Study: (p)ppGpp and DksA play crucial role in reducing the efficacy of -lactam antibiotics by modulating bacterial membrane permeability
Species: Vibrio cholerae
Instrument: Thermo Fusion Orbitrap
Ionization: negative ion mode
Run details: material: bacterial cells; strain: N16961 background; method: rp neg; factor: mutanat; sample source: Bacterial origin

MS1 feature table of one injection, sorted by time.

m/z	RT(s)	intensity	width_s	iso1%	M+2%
337.943	85	9.5e3	7	-	-
257.926	85	9.3e3	9	-	-
305.987	85	9.2e3	7	-	-
241.984	85	9.1e3	7	-	-
430.923	85	8.8e3	7	-	-
249.895	85	8.3e3	7	-	-
429.880	85	8.2e3	7	-	-
306.901	85	8.2e3	7	-	-
246.865	85	7.2e3	23	-	-
352.945	85	7.0e3	7	-	-
234.856	85	5.9e3	78	-	-
296.889	85	5.8e3	7	-	-
199.887	85	5.7e3	65	-	-
365.000	85	4.8e3	9	-	-
364.056	85	4.7e3	21	-	-
161.914	85	4.6e3	21	-	-
244.885	85	4.5e3	27	-	-
218.067	85	4.2e3	9	-	-
307.896	85	3.0e3	18	-	-
129.019	86	3.2e4	14	-	-
303.936	86	1.4e4	9	-	-
136.863	86	1.1e4	19	-	-
282.841	86	9.1e3	21	-	-
220.147	86	7.8e3	165	-	-
305.931	86	7.0e3	9	-	-
102.933	86	6.9e3	85	-	-
506.973	86	5.8e3	7	-	-
278.853	86	5.2e3	32	-	-
153.900	86	4.6e3	23	-	-
269.907	86	4.2e3	62	-	-
163.941	88	2.1e4	92	-	-
203.937	88	1.1e4	103	-	-
191.855	88	1.0e4	25	-	-
186.898	88	5.9e3	25	-	-
144.943	88	5.9e3	88	-	-
237.908	88	5.5e3	104	-	-
169.834	88	4.5e3	12	-	-
233.931	90	3.8e4	177	-	-
261.851	90	1.2e4	71	-	-
245.947	90	8.4e3	16	-	-
168.887	90	4.9e3	16	-	-
213.873	90	4.7e3	21	-	-
403.879	90	4.5e3	16	-	-
290.945	90	4.2e3	9	-	-
156.030	92	1.9e4	12	-	-
216.877	92	1.6e4	30	-	-
134.866	92	1.5e4	28	-	-
232.859	92	1.0e4	25	-	-
213.002	92	8.8e3	12	-	-
170.833	92	6.1e3	21	-	-
167.837	92	5.7e3	14	-	-
311.852	92	5.2e3	53	-	-
163.913	92	5.2e3	32	-	-
238.932	92	4.7e3	18	-	-
218.876	92	4.4e3	12	-	-
377.844	92	4.2e3	23	-	-
192.959	92	3.3e3	25	-	-
191.929	92	3.1e3	14	-	-
245.895	93	3.4e4	12	-	-
352.854	93	3.1e4	88	-	-
150.983	93	1.5e4	60	-	-
260.916	93	1.2e4	92	-	-
228.905	93	8.3e3	14	-	-
188.933	93	8.0e3	150	-	-
182.919	93	7.5e3	19	-	-
437.906	93	6.1e3	60	-	-
197.852	93	4.6e3	11	-	-
149.024	93	4.6e3	37	-	-
291.875	93	4.5e3	12	-	-
292.945	93	4.4e3	7	-	-
196.922	93	4.4e3	18	-	-
195.855	93	3.3e3	7	-	-
111.009	95	3.9e4	14	-	-
257.044	95	2.6e4	12	-	-
149.045	95	2.3e4	11	-	-
241.899	95	1.7e4	23	-	-
243.062	95	1.7e4	16	-	-
259.007	95	1.6e4	14	-	-
357.924	95	1.5e4	12	-	-
203.104	95	1.5e4	12	-	-
309.856	95	1.4e4	44	-	-
209.919	95	1.2e4	85	-	-
328.904	95	1.1e4	18	-	-
187.874	95	1.1e4	34	-	-
101.941	95	1.1e4	94	-	-
143.035	95	1.1e4	34	-	-
167.021	95	1.0e4	9	-	-
199.941	95	7.3e3	12	-	-
279.908	95	6.9e3	11	-	-
365.884	95	6.5e3	18	-	-
297.980	95	5.6e3	12	-	-
262.912	95	5.5e3	87	-	-
350.858	95	5.1e3	120	-	-
320.886	95	5.0e3	16	-	-
166.924	95	5.0e3	12	-	-
159.887	95	4.8e3	23	-	-
287.942	95	4.5e3	11	-	-
104.928	95	4.5e3	18	-	-
85.029	95	4.3e3	64	-	-
210.986	95	4.3e3	7	-	-
